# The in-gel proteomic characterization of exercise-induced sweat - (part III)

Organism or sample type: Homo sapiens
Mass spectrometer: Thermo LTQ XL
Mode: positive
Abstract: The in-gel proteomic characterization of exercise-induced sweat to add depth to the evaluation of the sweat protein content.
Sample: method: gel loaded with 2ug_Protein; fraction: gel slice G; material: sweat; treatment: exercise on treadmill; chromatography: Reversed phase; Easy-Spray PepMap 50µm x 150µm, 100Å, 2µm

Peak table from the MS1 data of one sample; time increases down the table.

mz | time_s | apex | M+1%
870.792 | 732 | 1.6e4 | -
1507.762 | 732 | 1.5e4 | -
1550.715 | 732 | 1.4e4 | -
817.836 | 732 | 9.7e3 | -
930.830 | 739 | 3.0e4 | 32
810.818 | 739 | 2.1e4 | -
618.854 | 739 | 1.7e4 | -
827.845 | 739 | 1.4e4 | -
1221.780 | 739 | 1.3e4 | -
1338.744 | 739 | 1.2e4 | -
1488.700 | 739 | 9.4e3 | -
584.878 | 746 | 2.8e4 | -
994.786 | 746 | 1.5e4 | -
960.832 | 746 | 1.5e4 | -
818.816 | 754 | 3.0e4 | -
732.846 | 754 | 2.3e4 | -
696.828 | 754 | 2.2e4 | -
1236.738 | 754 | 1.3e4 | -
866.781 | 754 | 1.3e4 | -
1130.800 | 754 | 1.2e4 | -
664.834 | 754 | 8.4e3 | -
970.820 | 761 | 3.1e4 | -
954.790 | 761 | 2.8e4 | -
678.820 | 761 | 1.9e4 | -
860.845 | 761 | 1.9e4 | -
985.818 | 761 | 1.5e4 | -
986.776 | 761 | 1.5e4 | -
372.099 | 761 | 1.3e4 | -
1090.762 | 761 | 1.3e4 | -
691.878 | 761 | 1.2e4 | -
844.800 | 761 | 1.2e4 | -
858.809 | 761 | 1.1e4 | -
900.839 | 761 | 1.0e4 | -
782.801 | 769 | 2.0e4 | -
970.877 | 769 | 1.1e4 | -
730.806 | 776 | 1.1e4 | -
700.809 | 776 | 1.1e4 | -
866.849 | 776 | 9.1e3 | -
984.805 | 784 | 1.3e4 | -
756.825 | 784 | 1.3e4 | -
558.875 | 784 | 1.0e4 | -
373.079 | 784 | 8.8e3 | -
864.851 | 784 | 7.3e3 | -
684.837 | 791 | 3.5e4 | -
852.810 | 791 | 2.0e4 | -
720.851 | 791 | 1.9e4 | -
988.782 | 791 | 1.7e4 | -
588.854 | 791 | 1.6e4 | -
1236.752 | 791 | 1.4e4 | -
718.813 | 791 | 1.2e4 | -
594.923 | 791 | 8.0e3 | -
462.892 | 799 | 3.0e4 | -
724.831 | 799 | 1.8e4 | -
820.811 | 799 | 1.7e4 | -
614.839 | 799 | 1.4e4 | -
638.859 | 799 | 1.4e4 | -
464.887 | 799 | 1.3e4 | -
578.880 | 799 | 1.2e4 | -
966.800 | 799 | 1.2e4 | -
543.907 | 799 | 9.5e3 | -
686.817 | 799 | 7.4e3 | -
666.833 | 806 | 2.1e4 | -
580.862 | 806 | 1.7e4 | -
576.885 | 806 | 1.6e4 | -
428.916 | 806 | 1.5e4 | -
812.825 | 806 | 1.0e4 | -
848.796 | 806 | 8.8e3 | -
882.828 | 806 | 8.0e3 | -
734.842 | 809 | 4.2e4 | -
660.874 | 809 | 4.2e4 | 20
564.891 | 809 | 3.1e4 | -
716.834 | 809 | 2.4e4 | -
568.870 | 809 | 1.7e4 | -
524.899 | 809 | 1.4e4 | -
922.915 | 809 | 1.2e4 | -
845.786 | 809 | 1.2e4 | -
956.783 | 809 | 1.0e4 | -
950.773 | 809 | 9.4e3 | -
440.910 | 809 | 8.9e3 | -
530.857 | 809 | 8.1e3 | -
691.875 | 809 | 5.8e3 | -
574.842 | 809 | 5.3e3 | -
563.914 | 817 | 1.8e4 | -
709.814 | 817 | 1.5e4 | -
722.851 | 817 | 1.3e4 | -
894.808 | 817 | 1.1e4 | -
416.035 | 817 | 8.6e3 | -
662.855 | 823 | 4.2e4 | -
432.893 | 823 | 1.7e4 | -
878.805 | 823 | 1.4e4 | -
444.887 | 823 | 1.3e4 | -
702.864 | 823 | 1.1e4 | -
600.861 | 823 | 9.7e3 | -
577.897 | 823 | 8.7e3 | -
691.810 | 823 | 7.1e3 | -
814.792 | 827 | 1.9e4 | -
441.922 | 827 | 1.8e4 | -
870.819 | 827 | 1.6e4 | -
932.825 | 827 | 1.5e4 | -
544.892 | 827 | 1.3e4 | -
612.872 | 827 | 1.1e4 | -
927.873 | 827 | 1.0e4 | -
428.889 | 827 | 7.7e3 | -
507.892 | 827 | 7.3e3 | -
369.121 | 827 | 7.2e3 | -
537.876 | 827 | 5.5e3 | -
586.874 | 834 | 3.8e4 | -
826.803 | 834 | 2.5e4 | -
696.848 | 834 | 2.4e4 | -
832.821 | 834 | 1.9e4 | -
708.838 | 834 | 1.3e4 | -
846.793 | 834 | 9.5e3 | -
860.809 | 840 | 1.9e4 | -
373.097 | 840 | 1.1e4 | -
522.865 | 840 | 8.8e3 | -
1104.758 | 840 | 8.7e3 | -
962.778 | 840 | 8.4e3 | -
968.796 | 840 | 7.9e3 | -
566.887 | 844 | 2.1e4 | -
572.862 | 844 | 1.7e4 | -
690.828 | 844 | 1.6e4 | -
576.842 | 844 | 1.3e4 | -
540.869 | 844 | 1.0e4 | -
582.858 | 844 | 9.6e3 | -
573.838 | 844 | 9.5e3 | -
392.907 | 844 | 8.6e3 | -
442.906 | 850 | 1.3e4 | -
436.966 | 850 | 9.2e3 | -
367.684 | 858 | 1.6e4 | -
587.850 | 858 | 1.0e4 | -
800.827 | 866 | 1.7e4 | -
410.912 | 866 | 1.4e4 | -
577.124 | 866 | 1.3e4 | -
550.959 | 866 | 9.2e3 | -
698.420 | 866 | 8.5e3 | -
482.853 | 866 | 8.5e3 | -
571.879 | 866 | 6.6e3 | -
472.883 | 866 | 6.2e3 | -
422.906 | 866 | 5.0e3 | -
555.834 | 874 | 9.7e3 | -
626.843 | 874 | 8.4e3 | -
359.702 | 874 | 8.2e3 | -
698.357 | 874 | 7.1e3 | -
406.935 | 874 | 5.2e3 | -
370.692 | 881 | 1.7e4 | 45
430.887 | 881 | 1.2e4 | -
360.689 | 881 | 9.6e3 | -
558.958 | 881 | 6.4e3 | -
718.395 | 888 | 2.7e4 | 41
554.853 | 888 | 1.0e4 | -
471.943 | 888 | 9.0e3 | -
408.918 | 888 | 8.1e3 | -
796.848 | 896 | 2.5e4 | -
740.377 | 896 | 1.3e4 | -
734.359 | 896 | 1.1e4 | -
440.868 | 896 | 8.4e3 | -
590.865 | 896 | 7.1e3 | -
436.888 | 896 | 5.6e3 | -
364.935 | 896 | 5.0e3 | -
614.263 | 902 | 9.6e3 | -
603.271 | 902 | 7.0e3 | 73
594.924 | 902 | 5.2e3 | -
394.530 | 909 | 1.3e4 | -
669.846 | 909 | 8.1e3 | -
482.899 | 917 | 6.3e3 | -
428.994 | 925 | 1.7e4 | -
421.001 | 925 | 1.7e4 | -
505.103 | 936 | 7.1e3 | -
688.395 | 943 | 2.3e4 | 34
602.283 | 943 | 1.6e4 | -
710.378 | 943 | 1.4e4 | -
504.106 | 943 | 1.3e4 | -
464.966 | 943 | 5.8e3 | -
352.941 | 943 | 5.0e3 | -
591.292 | 951 | 1.4e4 | -
562.973 | 951 | 1.1e4 | -
698.948 | 951 | 7.8e3 | -
571.877 | 951 | 6.3e3 | -
636.301 | 958 | 1.3e4 | -
588.839 | 958 | 7.4e3 | -
468.986 | 965 | 1.0e4 | -
454.899 | 972 | 1.5e4 | -
564.968 | 979 | 1.3e4 | -
470.982 | 979 | 6.7e3 | -
556.975 | 987 | 1.2e4 | -
730.463 | 995 | 3.2e4 | -
903.246 | 995 | 2.6e4 | -
614.457 | 995 | 1.8e4 | -
767.406 | 995 | 1.6e4 | -
551.353 | 995 | 1.1e4 | -
692.951 | 995 | 9.7e3 | -
773.424 | 1001 | 1.8e4 | -
365.233 | 1001 | 1.7e4 | -
361.024 | 1001 | 1.3e4 | -
695.267 | 1005 | 1.6e4 | -
689.356 | 1005 | 1.3e4 | -
945.236 | 1005 | 1.3e4 | -
658.422 | 1005 | 1.1e4 | -
410.989 | 1005 | 9.6e3 | -
675.261 | 1005 | 9.0e3 | -
621.285 | 1013 | 4.1e4 | 25
1240.560 | 1013 | 2.7e4 | 67
539.286 | 1013 | 2.7e4 | -
414.190 | 1013 | 2.4e4 | -
631.774 | 1013 | 2.4e4 | -
806.342 | 1013 | 2.3e4 | -
642.765 | 1013 | 1.5e4 | -
943.238 | 1013 | 1.2e4 | -
583.302 | 1013 | 1.1e4 | -
460.917 | 1013 | 1.1e4 | -
369.121 | 1013 | 9.9e3 | -
939.218 | 1020 | 2.1e4 | -
366.138 | 1020 | 1.4e4 | -
791.255 | 1020 | 1.2e4 | -
790.257 | 1020 | 1.1e4 | -
933.200 | 1020 | 1.0e4 | -
479.253 | 1020 | 1.0e4 | -
682.231 | 1020 | 8.1e3 | -
530.327 | 1020 | 6.6e3 | -
400.266 | 1028 | 2.6e4 | -
561.317 | 1028 | 2.0e4 | -
828.369 | 1028 | 1.8e4 | -
642.253 | 1028 | 1.6e4 | -
567.317 | 1028 | 1.3e4 | -
904.249 | 1028 | 1.0e4 | -
810.263 | 1035 | 1.4e4 | -
561.267 | 1035 | 9.7e3 | -
499.260 | 1035 | 8.2e3 | -
670.463 | 1043 | 3.7e4 | 65
497.318 | 1043 | 3.2e4 | -
768.275 | 1043 | 2.6e4 | -
705.222 | 1043 | 1.8e4 | -
582.284 | 1043 | 1.8e4 | -
519.299 | 1043 | 1.3e4 | -
625.280 | 1043 | 1.3e4 | -
651.305 | 1043 | 1.3e4 | -
381.210 | 1043 | 1.0e4 | -
495.731 | 1043 | 8.9e3 | -
701.369 | 1050 | 3.7e4 | 38
636.798 | 1050 | 2.5e4 | -
677.262 | 1050 | 1.7e4 | -
723.351 | 1050 | 1.5e4 | -
990.453 | 1050 | 1.2e4 | -
602.233 | 1050 | 1.0e4 | -
654.282 | 1050 | 1.0e4 | -
418.863 | 1050 | 8.5e3 | -
713.364 | 1050 | 8.2e3 | -
670.297 | 1057 | 2.7e4 | 167
689.250 | 1057 | 2.5e4 | 42
598.294 | 1057 | 2.3e4 | -
515.350 | 1057 | 2.1e4 | -
495.757 | 1057 | 1.9e4 | -
773.252 | 1057 | 1.7e4 | -
539.316 | 1057 | 1.4e4 | -
683.240 | 1057 | 1.4e4 | -
473.237 | 1057 | 1.2e4 | -
477.278 | 1057 | 1.2e4 | -
569.247 | 1065 | 3.3e4 | -
423.259 | 1065 | 3.1e4 | -
803.242 | 1065 | 3.0e4 | -
789.253 | 1065 | 1.9e4 | -
664.367 | 1065 | 1.8e4 | -
431.260 | 1065 | 1.8e4 | -
694.245 | 1065 | 1.5e4 | -
581.272 | 1065 | 1.4e4 | -
604.216 | 1065 | 9.8e3 | -
731.263 | 1065 | 9.7e3 | -
580.252 | 1072 | 2.2e4 | 47
990.508 | 1072 | 1.9e4 | -
635.273 | 1072 | 1.5e4 | -
445.241 | 1072 | 1.3e4 | -
616.267 | 1072 | 1.2e4 | -
1075.195 | 1072 | 9.6e3 | -
386.222 | 1072 | 9.6e3 | -
553.273 | 1080 | 3.7e4 | -
886.496 | 1080 | 2.9e4 | 50
703.360 | 1080 | 2.0e4 | -
673.349 | 1080 | 1.3e4 | -
443.752 | 1080 | 1.3e4 | -
658.374 | 1080 | 9.9e3 | -
634.327 | 1080 | 9.8e3 | -
809.260 | 1087 | 3.2e4 | -
1006.952 | 1087 | 3.1e4 | 162
749.267 | 1087 | 1.7e4 | -
367.208 | 1087 | 1.6e4 | -
826.961 | 1087 | 1.3e4 | -
605.223 | 1087 | 1.2e4 | -
620.276 | 1087 | 1.1e4 | -
940.221 | 1087 | 7.9e3 | -
440.250 | 1087 | 6.8e3 | -
385.218 | 1095 | 3.4e4 | -
653.279 | 1095 | 3.1e4 | -
655.280 | 1095 | 2.9e4 | -
672.365 | 1095 | 1.5e4 | -
691.378 | 1095 | 1.5e4 | -
639.310 | 1095 | 1.2e4 | -
689.133 | 1095 | 1.1e4 | -
518.336 | 1095 | 9.5e3 | -
523.261 | 1095 | 8.7e3 | -
520.283 | 1095 | 6.7e3 | -
645.328 | 1102 | 2.1e4 | 48
613.249 | 1102 | 1.6e4 | -
603.255 | 1102 | 1.3e4 | -
624.350 | 1102 | 1.1e4 | -
826.761 | 1102 | 1.1e4 | -
368.192 | 1102 | 1.0e4 | -
659.382 | 1102 | 8.6e3 | -
678.391 | 1109 | 2.3e4 | -
903.415 | 1109 | 2.1e4 | -
397.151 | 1109 | 1.6e4 | -
502.321 | 1109 | 1.6e4 | -
688.967 | 1109 | 1.5e4 | -
589.352 | 1109 | 1.5e4 | -
441.923 | 1109 | 9.3e3 | -
1072.506 | 1109 | 9.2e3 | -
373.079 | 1109 | 7.9e3 | -
373.097 | 1109 | 7.9e3 | -
720.349 | 1116 | 2.9e4 | -
781.368 | 1116 | 2.1e4 | -
389.238 | 1116 | 1.7e4 | -
531.348 | 1116 | 1.0e4 | -
577.315 | 1124 | 1.5e4 | -
419.133 | 1124 | 1.0e4 | -
714.332 | 1131 | 2.4e4 | -
781.900 | 1131 | 1.4e4 | -
722.327 | 1131 | 1.1e4 | -
674.844 | 1131 | 8.3e3 | -
975.560 | 1139 | 2.9e4 | -
669.293 | 1139 | 1.5e4 | -
635.274 | 1139 | 9.9e3 | -
508.286 | 1146 | 1.7e4 | -
581.789 | 1146 | 1.1e4 | -
434.089 | 1146 | 9.0e3 | -
647.313 | 1153 | 4.0e4 | 32
375.169 | 1153 | 3.6e4 | -
735.343 | 1153 | 2.8e4 | -
455.187 | 1153 | 2.1e4 | -
721.351 | 1153 | 1.9e4 | -
873.405 | 1153 | 1.7e4 | -
462.273 | 1153 | 1.4e4 | -
1086.514 | 1153 | 1.3e4 | -
1157.553 | 1153 | 1.2e4 | -
597.724 | 1153 | 1.1e4 | -
861.318 | 1153 | 1.0e4 | -
366.138 | 1153 | 8.5e3 | -
501.192 | 1159 | 4.0e4 | -
605.721 | 1159 | 3.7e4 | -
483.181 | 1159 | 3.5e4 | -
599.194 | 1159 | 3.4e4 | -
591.724 | 1159 | 3.2e4 | 57
638.325 | 1159 | 3.2e4 | -
547.245 | 1159 | 3.0e4 | -
1194.471 | 1159 | 2.9e4 | -
1188.455 | 1159 | 2.8e4 | -
591.221 | 1159 | 2.6e4 | -
560.316 | 1159 | 2.5e4 | -
430.058 | 1159 | 2.4e4 | -
1015.478 | 1159 | 2.2e4 | -
603.216 | 1159 | 2.1e4 | -
589.225 | 1159 | 1.6e4 | -
448.215 | 1159 | 1.6e4 | -
602.214 | 1159 | 1.5e4 | -
795.305 | 1159 | 1.3e4 | -
614.209 | 1159 | 1.3e4 | -
606.708 | 1159 | 1.2e4 | -
355.196 | 1159 | 1.0e4 | -
500.747 | 1166 | 2.0e4 | -
867.431 | 1166 | 1.7e4 | -
567.739 | 1166 | 1.4e4 | -
1193.446 | 1166 | 1.4e4 | -
489.053 | 1166 | 1.1e4 | -
797.396 | 1166 | 1.1e4 | -
447.115 | 1166 | 9.2e3 | -
611.312 | 1173 | 2.4e4 | -
708.401 | 1173 | 1.7e4 | -
463.055 | 1173 | 9.8e3 | -
802.368 | 1181 | 2.1e4 | -
431.084 | 1181 | 1.8e4 | -
422.029 | 1181 | 1.8e4 | -
944.442 | 1181 | 1.7e4 | -
922.459 | 1181 | 9.8e3 | -
878.389 | 1189 | 3.0e4 | 48
860.317 | 1189 | 2.5e4 | -
452.040 | 1189 | 1.8e4 | -
615.309 | 1189 | 1.1e4 | -
480.244 | 1189 | 8.5e3 | -
717.338 | 1196 | 3.7e4 | 64
906.487 | 1196 | 2.1e4 | -
709.348 | 1196 | 1.8e4 | -
660.294 | 1204 | 2.1e4 | -
1061.526 | 1204 | 2.1e4 | -
629.303 | 1211 | 2.3e4 | -
746.323 | 1219 | 2.9e4 | -
663.327 | 1219 | 1.2e4 | -
620.524 | 1219 | 1.1e4 | -
589.257 | 1226 | 2.4e4 | -
549.146 | 1226 | 1.4e4 | -
432.884 | 1226 | 6.9e3 | -
948.424 | 1233 | 2.5e4 | -
638.310 | 1233 | 1.9e4 | -
